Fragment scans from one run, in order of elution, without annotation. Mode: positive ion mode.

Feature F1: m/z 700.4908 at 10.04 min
#ProductMz|RelativeIntensity
146.981|232
184.073|152
313.273|188
339.288|95
364.248|53
495.446|343
496.446|64
517.423|298
561.550|68
641.409|399
642.433|77
698.451|227
698.949|60
700.492|999

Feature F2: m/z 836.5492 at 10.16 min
#ProductMz|RelativeIntensity
86.096|68
146.981|76
184.072|999
185.074|53
341.301|64
649.520|66
651.531|366
652.536|178
653.550|105
774.511|53
832.582|124
833.592|138
834.596|187
836.543|88

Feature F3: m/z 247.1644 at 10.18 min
#ProductMz|RelativeIntensity
107.059|117
124.064|206
124.088|999
165.111|127
171.108|122
230.144|89
247.164|544

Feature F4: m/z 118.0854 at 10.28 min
#ProductMz|RelativeIntensity
94.944|61
118.086|999

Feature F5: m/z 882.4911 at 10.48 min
#ProductMz|RelativeIntensity
123.123|108
184.070|137
283.015|290
305.982|999
306.983|306
341.303|95
626.528|102
695.503|132
696.504|128
760.597|91
861.534|97
880.507|158
880.572|97
882.491|978

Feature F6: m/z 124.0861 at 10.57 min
#ProductMz|RelativeIntensity
123.054|128
123.075|36
123.091|44
124.056|32
124.086|999

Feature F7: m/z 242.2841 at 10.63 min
#ProductMz|RelativeIntensity
85.097|222
107.084|50
132.970|105
133.972|100
177.117|84
223.092|54
242.285|999

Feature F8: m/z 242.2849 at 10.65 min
#ProductMz|RelativeIntensity
168.065|39
182.999|42
186.097|50
192.871|64
227.083|58
229.798|39
240.235|42
242.286|999

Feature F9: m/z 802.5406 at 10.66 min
#ProductMz|RelativeIntensity
86.098|81
125.001|118
146.980|164
184.072|999
345.218|74
509.850|97
597.484|72
619.472|313
620.484|110
743.473|364
749.502|99
798.544|94
798.596|88
802.540|852

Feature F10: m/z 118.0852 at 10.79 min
#ProductMz|RelativeIntensity
94.941|121
118.085|999

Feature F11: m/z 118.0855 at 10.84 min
#ProductMz|RelativeIntensity
76.931|116
118.084|999

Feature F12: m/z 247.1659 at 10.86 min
#ProductMz|RelativeIntensity
124.085|999
125.084|99
133.972|40
206.139|136
247.167|648

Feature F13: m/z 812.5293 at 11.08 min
#ProductMz|RelativeIntensity
146.979|100
164.009|115
184.073|999
341.312|50
627.536|259
628.545|79
649.517|61
671.501|184
672.511|63
769.480|75
808.588|89
809.581|119
810.600|385
812.523|474

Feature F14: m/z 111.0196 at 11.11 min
#ProductMz|RelativeIntensity
78.996|154
88.003|789
93.003|126
97.008|999
100.007|112
102.953|126
106.012|453
107.012|140

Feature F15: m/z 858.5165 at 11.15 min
#ProductMz|RelativeIntensity
184.072|386
207.997|999
283.984|56
305.985|94
599.502|128
651.536|91
653.537|91
671.509|85
673.525|167
674.516|79
677.554|102
769.473|66
856.495|107
858.525|406

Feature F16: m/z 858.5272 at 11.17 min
#ProductMz|RelativeIntensity
184.071|324
207.997|886
209.001|105
305.979|256
599.499|251
600.507|240
651.531|173
673.513|131
674.514|138
675.527|99
771.497|142
856.507|112
856.600|163
858.532|999

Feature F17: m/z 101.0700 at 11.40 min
#ProductMz|RelativeIntensity
98.009|35
101.070|999

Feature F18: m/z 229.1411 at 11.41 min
#ProductMz|RelativeIntensity
134.957|118
145.062|128
154.139|99
163.964|327
186.983|369
200.971|133
211.133|241
212.121|99
229.140|999

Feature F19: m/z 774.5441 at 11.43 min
#ProductMz|RelativeIntensity
184.072|39
292.295|39
354.278|34
385.272|780
386.275|219
390.276|290
391.281|85
508.284|105
509.285|37
633.526|252
634.525|87
770.510|53
771.514|60
774.545|999

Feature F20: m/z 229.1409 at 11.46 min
#ProductMz|RelativeIntensity
130.089|96
155.968|89
163.968|235
170.100|116
181.979|73
183.974|100
187.092|54
205.990|123
210.149|89
212.116|143
216.127|108
229.140|999

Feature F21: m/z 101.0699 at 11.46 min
#ProductMz|RelativeIntensity
89.001|70
101.069|999

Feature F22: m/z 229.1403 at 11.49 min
#ProductMz|RelativeIntensity
119.976|138
130.087|76
142.988|73
163.962|64
170.089|70
184.899|82
186.978|59
193.154|47
211.165|73
229.142|999

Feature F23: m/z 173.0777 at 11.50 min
#ProductMz|RelativeIntensity
112.114|101
148.087|97
155.046|109
159.092|97
173.076|999

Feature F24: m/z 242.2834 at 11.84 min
#ProductMz|RelativeIntensity
96.086|103
111.078|91
160.954|51
161.968|134
202.121|122
205.162|91
242.285|999

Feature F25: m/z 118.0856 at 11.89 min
#ProductMz|RelativeIntensity
76.931|61
118.085|999

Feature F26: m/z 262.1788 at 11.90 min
#ProductMz|RelativeIntensity
188.097|58
189.090|113
196.013|123
202.853|84
245.221|76
262.176|999

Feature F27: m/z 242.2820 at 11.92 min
#ProductMz|RelativeIntensity
104.994|68
145.036|89
202.985|89
213.113|64
215.096|103
240.082|71
242.284|999

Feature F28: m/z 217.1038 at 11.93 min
#ProductMz|RelativeIntensity
80.949|96
115.052|92
133.926|88
135.051|96
135.923|75
148.095|54
151.940|171
153.939|88
169.951|63
171.945|63
174.952|84
188.111|117
217.103|999

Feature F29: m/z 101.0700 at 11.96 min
#ProductMz|RelativeIntensity
98.005|50
101.070|999

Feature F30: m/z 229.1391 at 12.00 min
#ProductMz|RelativeIntensity
109.103|41
119.975|126
130.055|80
142.992|57
163.963|80
168.063|73
173.067|48
176.146|78
186.980|112
188.983|41
211.126|53
212.126|55
214.106|41
229.138|999

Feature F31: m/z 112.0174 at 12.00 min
#ProductMz|RelativeIntensity
78.998|112
80.996|112
88.002|248
89.004|208
97.009|999
100.016|160
101.947|152
106.014|188
107.014|88
107.033|188
109.016|196
110.019|212

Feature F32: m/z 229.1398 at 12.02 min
#ProductMz|RelativeIntensity
131.973|99
148.085|178
150.057|92
163.977|82
165.964|92
181.975|63
188.091|92
193.172|109
196.093|69
229.141|999

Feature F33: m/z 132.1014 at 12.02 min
#ProductMz|RelativeIntensity
85.867|104
86.095|999
101.013|126
103.955|93
106.011|137
111.020|527
115.063|163
121.962|93
123.965|89
132.100|899

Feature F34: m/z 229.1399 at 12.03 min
#ProductMz|RelativeIntensity
115.961|51
121.975|47
142.988|45
148.064|49
148.086|43
149.068|56
155.105|58
163.964|161
186.980|134
211.095|35
229.140|999

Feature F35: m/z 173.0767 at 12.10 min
#ProductMz|RelativeIntensity
91.052|88
131.084|39
133.922|105
151.938|118
155.060|115
173.077|999

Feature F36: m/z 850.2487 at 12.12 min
#ProductMz|RelativeIntensity
223.059|332
283.998|326
285.010|338
299.060|417
305.981|500
341.018|209
355.068|999
359.022|316
360.037|218
371.098|702
445.114|427
808.005|398
832.473|291
850.250|357

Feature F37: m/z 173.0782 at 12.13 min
#ProductMz|RelativeIntensity
133.971|114
143.967|105
169.944|50
173.078|999

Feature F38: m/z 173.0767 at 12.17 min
#ProductMz|RelativeIntensity
87.043|105
127.074|85
145.975|95
155.064|43
173.074|999

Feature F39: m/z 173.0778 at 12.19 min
#ProductMz|RelativeIntensity
110.005|85
137.025|85
151.936|110
158.069|64
159.102|76
173.079|999

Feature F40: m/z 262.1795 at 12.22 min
#ProductMz|RelativeIntensity
85.061|82
130.979|82
194.015|82
196.865|98
203.088|53
205.045|82
219.111|180
222.077|111
227.126|102
246.894|65
260.271|57
262.176|999

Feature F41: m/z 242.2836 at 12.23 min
#ProductMz|RelativeIntensity
103.036|108
160.087|101
163.152|74
174.004|71
202.996|94
225.186|50
242.281|999

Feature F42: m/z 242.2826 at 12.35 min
#ProductMz|RelativeIntensity
80.940|117
174.996|110
179.977|79
224.118|82
230.882|72
242.280|999

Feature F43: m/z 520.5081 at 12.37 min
#ProductMz|RelativeIntensity
135.115|19
158.963|23
252.267|175
256.258|29
264.268|999
265.270|146
266.274|28
280.996|19
282.277|266
431.241|22
502.495|37
517.357|28
518.351|25
520.510|645

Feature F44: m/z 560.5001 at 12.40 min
#ProductMz|RelativeIntensity
97.101|17
164.118|14
249.146|13
271.184|12
365.149|11
398.900|14
475.153|12
515.207|16
515.322|31
528.288|11
530.588|15
557.368|32
557.499|24
560.503|999

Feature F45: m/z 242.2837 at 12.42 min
#ProductMz|RelativeIntensity
85.098|95
137.134|138
156.992|88
171.100|108
174.092|65
201.109|85
240.224|69
242.285|999

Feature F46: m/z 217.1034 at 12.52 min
#ProductMz|RelativeIntensity
80.947|248
90.971|81
118.085|96
135.090|75
135.928|75
151.939|129
169.954|57
175.117|84
176.076|57
190.128|63
217.103|999

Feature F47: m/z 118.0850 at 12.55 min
#ProductMz|RelativeIntensity
94.938|106
118.086|999

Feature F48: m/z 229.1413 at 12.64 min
#ProductMz|RelativeIntensity
80.947|52
129.949|58
129.970|31
141.972|42
148.087|99
163.972|38
172.096|40
181.974|29
186.978|107
202.122|61
211.127|78
213.113|47
213.830|36
229.138|999

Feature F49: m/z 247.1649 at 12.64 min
#ProductMz|RelativeIntensity
80.947|204
124.086|999
125.086|54
148.082|46
165.107|31
181.972|37
189.109|40
247.161|520

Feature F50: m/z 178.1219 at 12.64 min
#ProductMz|RelativeIntensity
121.098|141
124.078|75
133.101|110
136.928|88
138.100|141
149.064|110
149.113|123
153.938|88
160.090|123
171.948|145
178.124|999

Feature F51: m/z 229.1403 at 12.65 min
#ProductMz|RelativeIntensity
107.078|38
117.960|32
119.974|109
130.088|68
142.990|36
144.088|82
145.957|43
162.993|39
163.965|41
165.964|25
184.979|45
213.140|45
227.171|29
229.140|999

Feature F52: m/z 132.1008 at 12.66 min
#ProductMz|RelativeIntensity
74.939|58
86.096|999
90.978|110
103.953|41
120.028|79
121.968|280
132.100|540

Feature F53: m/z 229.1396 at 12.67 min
#ProductMz|RelativeIntensity
119.975|44
125.086|67
129.970|50
142.992|46
148.088|128
149.067|46
160.083|52
163.965|115
164.057|75
168.962|56
181.974|92
186.982|42
190.897|46
229.142|999

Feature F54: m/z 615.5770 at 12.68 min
#ProductMz|RelativeIntensity
90.976|17
295.140|23
365.888|17
406.849|18
438.197|20
523.815|19
598.803|19
611.887|21
612.393|38
612.897|33
613.328|30
613.502|21
613.573|17
615.581|999

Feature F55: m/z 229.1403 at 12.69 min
#ProductMz|RelativeIntensity
80.947|42
108.079|31
117.067|39
119.976|122
132.068|29
135.044|77
135.977|32
141.983|74
149.083|34
163.000|40
163.968|89
186.997|47
211.123|31
229.139|999

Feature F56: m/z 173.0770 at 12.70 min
#ProductMz|RelativeIntensity
126.128|72
131.028|42
132.077|72
133.929|69
149.945|60
151.940|96
155.065|42
173.077|999

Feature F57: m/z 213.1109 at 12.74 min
#ProductMz|RelativeIntensity
78.972|120
100.113|89
130.085|604
131.085|134
170.192|155
192.097|89
199.092|96
213.112|999

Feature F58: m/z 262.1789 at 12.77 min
#ProductMz|RelativeIntensity
118.968|39
123.041|53
135.092|56
147.077|46
149.054|44
173.056|46
176.154|77
189.089|39
203.103|58
206.116|39
206.878|49
220.168|58
231.028|51
262.181|999

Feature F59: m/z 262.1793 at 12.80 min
#ProductMz|RelativeIntensity
82.944|65
123.115|47
127.071|51
146.104|61
165.116|86
170.991|51
178.121|47
179.109|124
203.140|68
205.124|54
221.151|79
229.905|56
253.904|61
262.177|999

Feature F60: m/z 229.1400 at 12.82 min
#ProductMz|RelativeIntensity
100.073|63
129.972|54
130.967|103
131.966|52
142.991|73
144.960|63
149.074|75
161.021|59
163.964|125
167.060|132
172.092|92
184.889|63
210.150|54
229.139|999

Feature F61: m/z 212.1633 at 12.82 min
#ProductMz|RelativeIntensity
86.089|96
119.062|72
127.041|144
130.085|734
131.024|116
131.088|173
149.936|44
170.188|96
170.850|80
171.188|132
212.165|999

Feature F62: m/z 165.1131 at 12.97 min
#ProductMz|RelativeIntensity
95.056|97
124.085|218
145.955|141
148.086|271
153.977|82
165.111|999

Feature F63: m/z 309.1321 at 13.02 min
#ProductMz|RelativeIntensity
80.945|169
82.945|298
90.978|99
137.057|89
138.913|149
140.901|104
151.037|119
163.074|129
172.967|159
221.012|164
245.079|124
269.308|104
307.145|318
309.130|999

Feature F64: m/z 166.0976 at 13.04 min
#ProductMz|RelativeIntensity
108.068|42
109.958|39
124.085|461
124.143|37
125.067|162
149.086|69
150.062|74
151.085|49
166.098|999

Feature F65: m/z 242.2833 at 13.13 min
#ProductMz|RelativeIntensity
97.099|690
112.118|500
113.093|809
125.029|523
135.993|714
151.984|428
161.967|999
174.013|547
182.201|571
184.891|642
216.112|523

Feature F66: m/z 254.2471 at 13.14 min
#ProductMz|RelativeIntensity
80.944|76
97.100|89
98.103|95
172.094|133
182.090|57
184.985|63
186.108|95
218.975|98
231.947|73
237.119|63
254.247|999

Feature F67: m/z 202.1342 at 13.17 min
#ProductMz|RelativeIntensity
120.056|999
133.975|71
135.988|90
155.978|128
162.101|123
164.130|52
172.105|133
179.986|114
187.117|170
202.136|833

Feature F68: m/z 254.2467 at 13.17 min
#ProductMz|RelativeIntensity
80.948|102
172.094|321
182.150|57
194.124|85
195.137|81
208.101|97
213.148|110
213.241|114
215.107|85
238.220|57
254.248|999

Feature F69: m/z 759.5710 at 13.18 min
#ProductMz|RelativeIntensity
86.096|22
101.070|33
125.000|68
146.981|58
184.073|999
185.075|68
550.492|18
551.494|19
755.544|71
756.488|90
756.545|90
757.011|52
757.498|39
759.569|145

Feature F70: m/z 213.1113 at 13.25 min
#ProductMz|RelativeIntensity
93.066|95
111.117|92
130.019|43
130.085|999
131.086|150
145.038|67
153.126|79
170.191|168
172.952|61
211.269|37
213.115|550

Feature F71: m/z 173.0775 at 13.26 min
#ProductMz|RelativeIntensity
128.086|81
151.942|68
173.077|999

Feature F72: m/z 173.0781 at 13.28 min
#ProductMz|RelativeIntensity
131.934|82
149.941|86
151.034|118
156.974|64
173.076|999

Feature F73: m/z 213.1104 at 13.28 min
#ProductMz|RelativeIntensity
83.081|82
130.086|714
131.089|155
131.925|62
132.070|103
143.002|100
145.042|72
146.073|82
147.932|82
153.162|86
154.174|72
170.193|62
197.105|65
213.113|999

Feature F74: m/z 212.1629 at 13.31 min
#ProductMz|RelativeIntensity
83.084|70
97.099|225
130.085|829
131.091|54
152.090|81
152.112|135
170.188|108
171.190|74
212.162|999

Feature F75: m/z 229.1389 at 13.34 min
#ProductMz|RelativeIntensity
90.052|69
90.973|99
115.053|84
124.085|60
137.980|54
162.994|72
163.963|150
184.887|60
188.015|48
188.976|54
189.117|66
209.991|75
212.125|51
229.138|999

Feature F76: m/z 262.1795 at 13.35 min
#ProductMz|RelativeIntensity
90.972|43
101.070|43
146.069|41
147.081|52
162.978|47
200.852|49
201.146|68
204.003|41
204.080|45
204.102|41
217.157|54
245.152|47
252.083|49
262.176|999

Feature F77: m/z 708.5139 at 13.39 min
#ProductMz|RelativeIntensity
184.072|999
327.077|197
383.143|191
439.203|405
495.266|615
551.327|546
588.529|217
589.527|178
607.391|557
608.398|344
663.453|812
664.454|335
706.540|454
708.509|723

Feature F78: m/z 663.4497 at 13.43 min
#ProductMz|RelativeIntensity
251.043|112
327.080|161
383.133|152
439.204|499
440.214|87
495.261|544
496.270|450
550.268|72
551.333|696
552.337|285
607.392|254
608.386|94
608.412|111
663.456|999

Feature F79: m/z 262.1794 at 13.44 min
#ProductMz|RelativeIntensity
80.944|41
117.964|55
134.996|82
147.918|39
148.089|27
205.115|33
220.167|67
220.871|35
237.102|49
262.181|999

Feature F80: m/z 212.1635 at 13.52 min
#ProductMz|RelativeIntensity
82.947|63
112.117|44
124.087|52
130.085|749
167.122|46
170.192|162
171.193|42
173.098|42
193.120|73
212.164|999

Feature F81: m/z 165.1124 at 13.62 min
#ProductMz|RelativeIntensity
80.946|230
84.057|307
119.973|118
123.083|181
124.084|719
125.069|72
149.074|127
150.083|86
165.109|999

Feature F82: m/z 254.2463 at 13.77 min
#ProductMz|RelativeIntensity
80.947|84
87.042|69
97.100|376
147.085|148
172.096|366
182.114|119
186.111|119
194.941|148
212.233|277
213.142|104
214.068|99
214.150|119
247.972|59
254.244|999

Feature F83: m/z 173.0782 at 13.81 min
#ProductMz|RelativeIntensity
87.046|119
101.071|80
118.064|111
132.984|84
133.073|84
149.882|139
151.942|68
173.077|999

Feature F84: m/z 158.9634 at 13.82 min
#ProductMz|RelativeIntensity
90.976|999
108.988|50
141.962|35

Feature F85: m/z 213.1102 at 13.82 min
#ProductMz|RelativeIntensity
97.101|53
98.884|43
111.111|39
129.046|53
130.085|999
131.090|184
133.089|55
153.128|45
173.090|96
213.113|373

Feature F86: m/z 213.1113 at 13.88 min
#ProductMz|RelativeIntensity
97.099|94
111.033|63
128.105|65
130.085|999
131.086|57
131.930|54
132.092|57
135.119|43
153.073|77
153.100|54
156.059|60
170.188|307
213.111|686

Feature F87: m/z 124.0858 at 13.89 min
#ProductMz|RelativeIntensity
123.054|10
123.090|118
123.963|100
124.041|21
124.086|999

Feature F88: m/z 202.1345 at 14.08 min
#ProductMz|RelativeIntensity
82.946|174
120.056|999
121.070|149
135.003|87
150.974|76
159.954|113
160.948|54
160.968|102
172.093|87
185.091|73
202.136|668

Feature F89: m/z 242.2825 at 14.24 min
#ProductMz|RelativeIntensity
80.947|46
108.048|32
159.204|58
162.899|37
176.034|42
242.281|999

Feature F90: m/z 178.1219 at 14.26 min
#ProductMz|RelativeIntensity
94.071|159
119.049|106
120.051|66
123.833|69
136.113|69
160.068|79
178.119|999

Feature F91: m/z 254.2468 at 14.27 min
#ProductMz|RelativeIntensity
80.944|103
82.941|83
104.914|170
138.090|107
138.908|142
172.096|166
184.890|71
195.168|107
196.868|71
198.855|99
212.229|79
214.067|99
238.097|87
254.247|999

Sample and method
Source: Mus musculus
Acquired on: Bruker impact HD (Q-TOF)
Study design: Untargeted metabolomics of maternal and fetal samples from mice at embryonic day 15.5 in a maternal immune stimulation (MIA) pregnancy model.
Time: embryonic day 15.5
Data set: Maternal and fetal metabolites during MIA (mosue) E15.5
Repository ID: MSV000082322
